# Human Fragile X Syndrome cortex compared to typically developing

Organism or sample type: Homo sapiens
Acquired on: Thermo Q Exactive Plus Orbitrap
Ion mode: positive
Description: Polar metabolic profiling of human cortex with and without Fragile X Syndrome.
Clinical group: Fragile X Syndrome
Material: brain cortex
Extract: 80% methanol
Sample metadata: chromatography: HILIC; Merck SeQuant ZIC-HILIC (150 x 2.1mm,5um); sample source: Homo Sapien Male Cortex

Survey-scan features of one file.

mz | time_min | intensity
170.081 | 3.73 | 2.8e6
121.040 | 3.73 | 1.3e6
139.050 | 3.73 | 7.2e5
232.154 | 3.83 | 6.7e6
158.096 | 3.83 | 3.1e6
151.061 | 3.83 | 3.0e6
171.113 | 3.83 | 1.5e6
144.982 | 3.85 | 3.2e6
113.108 | 3.85 | 2.1e6
271.074 | 3.85 | 2.1e6
215.154 | 3.85 | 1.9e6
111.092 | 3.85 | 1.9e6
139.123 | 3.85 | 1.7e6
146.980 | 3.85 | 1.3e6
150.055 | 3.85 | 7.5e5
312.130 | 3.87 | 1.3e6
180.088 | 3.87 | 7.4e5
168.066 | 3.87 | 7.1e5
150.112 | 3.99 | 2.0e6
189.123 | 3.99 | 1.2e6
234.077 | 3.99 | 1.1e6
269.161 | 4.04 | 7.4e5
171.149 | 4.07 | 5.0e6
313.085 | 4.07 | 2.1e6
150.112 | 4.07 | 2.0e6
139.123 | 4.07 | 1.6e6
137.046 | 4.09 | 2.1e6
268.104 | 4.12 | 1.8e7
286.139 | 4.12 | 1.0e6
88.022 | 4.14 | 6.8e6
113.108 | 4.14 | 3.1e6
171.113 | 4.14 | 1.6e6
144.982 | 4.16 | 1.4e7
171.149 | 4.16 | 1.1e7
74.097 | 4.16 | 1.0e7
158.096 | 4.16 | 6.3e6
146.980 | 4.16 | 6.2e6
155.154 | 4.16 | 4.3e6
111.092 | 4.16 | 4.1e6
88.076 | 4.16 | 3.7e6
199.180 | 4.16 | 3.3e6
157.079 | 4.16 | 3.2e6
139.123 | 4.16 | 2.4e6
104.107 | 4.16 | 2.2e6
215.154 | 4.16 | 2.0e6
130.159 | 4.16 | 1.5e6
103.956 | 4.16 | 1.4e6
185.111 | 4.16 | 1.3e6
86.097 | 4.16 | 1.2e6
100.112 | 4.16 | 9.1e5
114.128 | 4.16 | 8.8e5
279.093 | 4.16 | 8.8e5
172.112 | 4.16 | 8.1e5
114.092 | 4.16 | 7.1e5
212.102 | 4.19 | 1.7e6
251.077 | 4.19 | 1.2e6
98.985 | 4.19 | 1.2e6
257.113 | 4.21 | 1.2e7
242.100 | 4.21 | 2.6e6
137.046 | 4.21 | 2.5e6
202.107 | 4.21 | 1.8e6
219.134 | 4.21 | 8.8e5
220.118 | 4.24 | 3.7e7
184.097 | 4.24 | 8.0e5
134.027 | 4.28 | 2.3e7
191.048 | 4.28 | 5.4e6
178.123 | 4.31 | 1.1e7
144.982 | 4.31 | 1.4e6
146.980 | 4.31 | 6.8e5
88.022 | 4.33 | 1.1e7
215.139 | 4.33 | 7.5e5
134.027 | 4.36 | 2.6e7
120.081 | 4.36 | 2.5e6
271.092 | 4.36 | 1.4e6
86.061 | 4.36 | 1.2e6
100.076 | 4.36 | 8.3e5
139.123 | 4.38 | 2.3e6
115.063 | 4.38 | 1.9e6
272.058 | 4.38 | 7.8e5
136.062 | 4.40 | 1.8e7
218.059 | 4.43 | 9.2e5
166.086 | 4.45 | 4.0e6
86.060 | 4.48 | 1.6e6
114.078 | 4.52 | 7.8e5
114.053 | 4.57 | 7.8e5
144.982 | 4.60 | 1.9e6
171.076 | 4.60 | 1.8e6
146.980 | 4.60 | 7.7e5
114.070 | 4.62 | 4.8e6
114.073 | 4.62 | 1.0e6
74.097 | 4.64 | 6.4e6
157.079 | 4.64 | 1.9e6
114.061 | 4.64 | 1.5e6
155.154 | 4.64 | 1.3e6
215.154 | 4.64 | 7.9e5
114.058 | 4.64 | 7.8e5
104.107 | 4.64 | 7.6e5
136.048 | 4.67 | 2.0e6
114.066 | 4.69 | 5.0e8
115.070 | 4.69 | 2.3e7
218.139 | 4.69 | 3.9e6
227.125 | 4.71 | 2.5e7
115.063 | 4.71 | 5.7e6
88.076 | 4.71 | 2.2e6
114.066 | 4.76 | 4.8e8
115.070 | 4.76 | 2.2e7
289.047 | 4.79 | 1.4e6
144.982 | 4.79 | 1.2e6
166.072 | 4.81 | 9.4e5
241.154 | 4.83 | 2.9e6
118.065 | 4.86 | 1.3e6
142.098 | 4.86 | 6.7e5
86.061 | 4.88 | 2.7e6
103.055 | 4.91 | 4.7e6
131.049 | 4.91 | 8.0e5
91.055 | 4.91 | 7.3e5
120.081 | 4.93 | 5.7e7
166.086 | 4.93 | 5.2e7
229.155 | 4.93 | 5.7e6
88.076 | 4.93 | 3.0e6
234.077 | 4.93 | 1.4e6
132.102 | 4.93 | 1.3e6
149.060 | 4.93 | 8.1e5
86.097 | 4.93 | 7.1e5
212.095 | 4.95 | 1.2e7
144.066 | 4.95 | 9.2e5
250.104 | 4.95 | 9.0e5
171.113 | 4.98 | 1.8e6
231.055 | 4.98 | 1.3e6
88.076 | 5.00 | 3.2e6
113.108 | 5.00 | 3.0e6
86.061 | 5.00 | 3.0e6
302.125 | 5.00 | 2.2e6
113.035 | 5.00 | 1.0e6
72.081 | 5.00 | 8.1e5
138.043 | 5.03 | 3.0e6
283.140 | 5.03 | 1.2e6
146.081 | 5.03 | 9.4e5
112.051 | 5.03 | 9.0e5
138.043 | 5.05 | 4.4e6
123.055 | 5.05 | 1.3e6
119.035 | 5.05 | 1.1e6
213.098 | 5.05 | 8.6e5
118.086 | 5.07 | 7.7e6
121.084 | 5.07 | 1.5e6
129.102 | 5.07 | 8.0e5
114.055 | 5.07 | 7.2e5
137.046 | 5.12 | 4.1e8
182.104 | 5.12 | 2.6e6
158.081 | 5.12 | 9.4e5
119.035 | 5.14 | 1.6e6
86.097 | 5.17 | 6.5e6
138.043 | 5.17 | 6.3e6
141.066 | 5.17 | 3.7e6
137.042 | 5.17 | 3.3e6
112.051 | 5.17 | 1.6e6
110.035 | 5.17 | 1.3e6
175.002 | 5.19 | 3.9e6
137.051 | 5.19 | 3.2e6
268.140 | 5.19 | 2.2e6
273.084 | 5.19 | 1.7e6
137.039 | 5.19 | 1.2e6
104.071 | 5.19 | 1.1e6
170.096 | 5.19 | 6.8e5
137.040 | 5.22 | 2.7e6
137.050 | 5.22 | 2.6e6
246.108 | 5.22 | 1.9e6
137.053 | 5.22 | 1.5e6
86.097 | 5.24 | 1.1e7
171.149 | 5.24 | 4.2e6
155.154 | 5.24 | 2.9e6
139.123 | 5.24 | 2.6e6
215.154 | 5.24 | 2.4e6
158.096 | 5.24 | 2.2e6
157.079 | 5.24 | 2.2e6
185.111 | 5.24 | 8.8e5
104.107 | 5.24 | 7.3e5
113.108 | 5.26 | 2.8e6
159.028 | 5.29 | 2.6e7
295.066 | 5.29 | 7.1e6
262.165 | 5.31 | 1.6e6
137.041 | 5.31 | 1.1e6
144.102 | 5.36 | 4.5e6
132.102 | 5.41 | 2.4e7
133.105 | 5.41 | 1.6e6
74.097 | 5.43 | 3.2e6
157.079 | 5.50 | 1.2e6
427.108 | 5.52 | 1.3e6
204.123 | 5.55 | 6.8e7
76.076 | 5.57 | 3.5e6
186.112 | 5.62 | 2.1e6
271.074 | 5.62 | 1.1e6
130.050 | 5.62 | 9.7e5
111.092 | 5.67 | 4.8e6
171.149 | 5.67 | 4.5e6
215.154 | 5.67 | 4.2e6
139.123 | 5.67 | 3.7e6
155.154 | 5.67 | 3.7e6
74.097 | 5.67 | 3.1e6
185.111 | 5.67 | 2.1e6
144.982 | 5.67 | 1.8e6
104.107 | 5.67 | 1.2e6
156.042 | 5.67 | 9.9e5
279.093 | 5.67 | 7.9e5
137.107 | 5.67 | 7.1e5
88.076 | 5.69 | 2.7e6
133.032 | 5.69 | 1.9e6
175.071 | 5.71 | 5.6e6
241.079 | 5.71 | 8.8e5
104.053 | 5.74 | 1.2e6
198.087 | 5.76 | 2.7e6
86.097 | 5.78 | 1.2e7
133.032 | 5.78 | 7.2e6
537.169 | 5.78 | 1.2e6
104.071 | 5.78 | 7.5e5
104.107 | 5.78 | 7.3e5
118.086 | 5.81 | 9.7e7
119.090 | 5.81 | 5.4e6
219.097 | 5.81 | 4.1e6
138.043 | 5.81 | 1.3e6
215.154 | 5.81 | 1.2e6
84.045 | 5.81 | 1.0e6
184.060 | 5.81 | 6.8e5
137.046 | 5.83 | 9.2e7
150.058 | 5.83 | 2.1e7
269.088 | 5.83 | 8.4e6
248.149 | 5.83 | 5.3e6
130.050 | 5.83 | 4.3e6
157.079 | 5.83 | 3.5e6
443.152 | 5.83 | 1.4e6
185.111 | 5.83 | 1.1e6
559.150 | 5.86 | 6.4e6
307.044 | 5.86 | 4.0e6
175.071 | 5.88 | 1.2e7
133.032 | 5.88 | 8.7e6
291.070 | 5.88 | 7.5e6
104.053 | 5.88 | 2.9e6
141.066 | 5.88 | 9.7e5
575.124 | 5.88 | 8.2e5
473.178 | 5.88 | 6.7e5
247.092 | 5.90 | 2.3e7
152.054 | 5.90 | 9.3e5
88.076 | 5.93 | 2.7e6
123.055 | 5.95 | 1.6e6
246.091 | 5.95 | 7.5e5
188.071 | 5.98 | 1.2e7
205.097 | 5.98 | 6.0e6
203.223 | 5.98 | 7.3e5
86.097 | 6.00 | 2.0e6
189.087 | 6.00 | 1.9e6
130.159 | 6.00 | 1.4e6
113.108 | 6.02 | 3.3e6
144.982 | 6.02 | 7.6e5
170.092 | 6.10 | 7.0e6
171.149 | 6.10 | 3.9e6
74.097 | 6.10 | 3.7e6
176.038 | 6.10 | 2.5e6
111.092 | 6.10 | 2.3e6
201.087 | 6.10 | 2.0e6
139.050 | 6.10 | 1.8e6
155.154 | 6.10 | 1.5e6
215.154 | 6.10 | 1.2e6
104.107 | 6.10 | 1.2e6
246.108 | 6.12 | 3.9e6
100.051 | 6.14 | 3.6e6
88.076 | 6.17 | 3.1e6
158.027 | 6.17 | 1.1e6
194.048 | 6.19 | 3.0e6
282.119 | 6.19 | 2.0e6
138.055 | 6.19 | 1.7e6
199.063 | 6.19 | 1.2e6
487.178 | 6.22 | 1.7e6
170.092 | 6.24 | 2.2e7
112.051 | 6.24 | 1.2e7
244.093 | 6.24 | 3.7e6
139.050 | 6.24 | 2.8e6
157.061 | 6.24 | 1.6e6
205.118 | 6.24 | 1.2e6
204.134 | 6.24 | 1.1e6
224.128 | 6.26 | 2.0e6
204.087 | 6.26 | 1.8e6
186.076 | 6.26 | 9.8e5
275.124 | 6.26 | 7.5e5
130.061 | 6.29 | 2.2e6
157.061 | 6.34 | 2.3e6
132.102 | 6.34 | 1.3e6
310.176 | 6.34 | 1.1e6
114.092 | 6.34 | 6.9e5
72.081 | 6.36 | 4.7e6
187.108 | 6.36 | 4.5e6
373.160 | 6.43 | 2.7e6
125.090 | 6.43 | 6.8e5
170.092 | 6.46 | 5.7e7
72.081 | 6.46 | 1.4e7
74.097 | 6.46 | 3.3e6
109.076 | 6.46 | 9.1e5
116.071 | 6.48 | 4.1e6
157.079 | 6.48 | 1.9e6
104.071 | 6.48 | 1.9e6
111.092 | 6.48 | 1.6e6
328.102 | 6.48 | 9.7e5
215.154 | 6.48 | 8.6e5
124.087 | 6.50 | 1.0e7
152.071 | 6.50 | 4.3e6
113.108 | 6.50 | 3.1e6
345.129 | 6.50 | 1.2e6
130.086 | 6.50 | 9.5e5
267.058 | 6.53 | 3.4e6
445.181 | 6.53 | 9.2e5
116.071 | 6.55 | 1.9e7
214.091 | 6.55 | 7.2e5
118.086 | 6.58 | 3.1e7
152.057 | 6.58 | 1.8e6
111.092 | 6.58 | 1.5e6
73.085 | 6.58 | 8.1e5
212.095 | 6.60 | 1.5e7
217.118 | 6.60 | 1.6e6
244.079 | 6.60 | 1.2e6
171.149 | 6.65 | 3.9e6
113.108 | 6.65 | 2.9e6
234.077 | 6.65 | 1.6e6
98.985 | 6.65 | 1.3e6
147.047 | 6.65 | 7.0e5
72.081 | 6.67 | 1.5e7
246.108 | 6.67 | 6.2e6
155.010 | 6.67 | 7.9e5
116.071 | 6.72 | 9.0e7
152.057 | 6.72 | 5.0e6
74.097 | 6.72 | 3.7e6
162.112 | 6.74 | 1.5e6
203.139 | 6.77 | 6.1e6
284.099 | 6.77 | 3.0e6
70.066 | 6.79 | 8.1e6
261.101 | 6.79 | 2.2e6
139.123 | 6.79 | 1.5e6
111.092 | 6.79 | 1.1e6
198.089 | 6.82 | 9.8e6
146.092 | 6.82 | 2.8e6
189.123 | 6.82 | 7.8e5
116.071 | 6.84 | 1.3e8
241.154 | 6.86 | 3.4e6
306.081 | 6.86 | 3.1e6
322.055 | 6.86 | 1.8e6
70.066 | 6.89 | 8.8e6
117.074 | 6.89 | 8.0e6
290.160 | 6.89 | 1.1e6
116.067 | 6.89 | 8.9e5
206.102 | 6.91 | 1.8e6
304.150 | 6.91 | 1.1e6
116.075 | 6.91 | 8.7e5
146.118 | 6.94 | 2.3e6
74.097 | 6.96 | 4.7e6
157.079 | 6.96 | 1.3e6
98.985 | 6.96 | 1.1e6
70.066 | 6.98 | 7.1e6
88.076 | 6.98 | 3.2e6
273.108 | 6.98 | 1.7e6
250.051 | 6.98 | 8.4e5
182.081 | 7.01 | 1.5e7
136.076 | 7.01 | 6.0e6
165.055 | 7.01 | 5.0e6
147.044 | 7.01 | 1.3e6
91.055 | 7.01 | 1.2e6
229.155 | 7.03 | 9.2e6
123.044 | 7.03 | 2.4e6
119.049 | 7.03 | 1.6e6
139.123 | 7.03 | 1.4e6
146.118 | 7.06 | 5.9e6
213.098 | 7.06 | 1.8e6
163.053 | 7.06 | 1.4e6
122.081 | 7.08 | 1.3e6
217.155 | 7.08 | 9.7e5
175.058 | 7.10 | 6.0e6
111.092 | 7.10 | 1.5e6
134.081 | 7.10 | 1.0e6
215.154 | 7.10 | 7.8e5
185.111 | 7.10 | 7.4e5
122.081 | 7.15 | 1.4e6
88.076 | 7.18 | 3.2e6
139.123 | 7.18 | 1.2e6
163.110 | 7.18 | 8.1e5
365.174 | 7.18 | 7.4e5
162.112 | 7.20 | 2.1e8
385.128 | 7.20 | 4.3e6
171.149 | 7.20 | 3.9e6
102.092 | 7.20 | 6.8e5
160.133 | 7.20 | 6.7e5
146.118 | 7.25 | 1.1e7
111.092 | 7.25 | 1.4e6
162.105 | 7.25 | 1.3e6
113.108 | 7.27 | 2.4e6
244.129 | 7.27 | 2.0e6
162.107 | 7.27 | 1.5e6
274.187 | 7.27 | 1.2e6
175.108 | 7.27 | 1.1e6
173.092 | 7.32 | 5.0e6
74.097 | 7.37 | 4.3e6
111.092 | 7.37 | 1.5e6
243.109 | 7.37 | 9.2e5
88.076 | 7.44 | 3.0e6
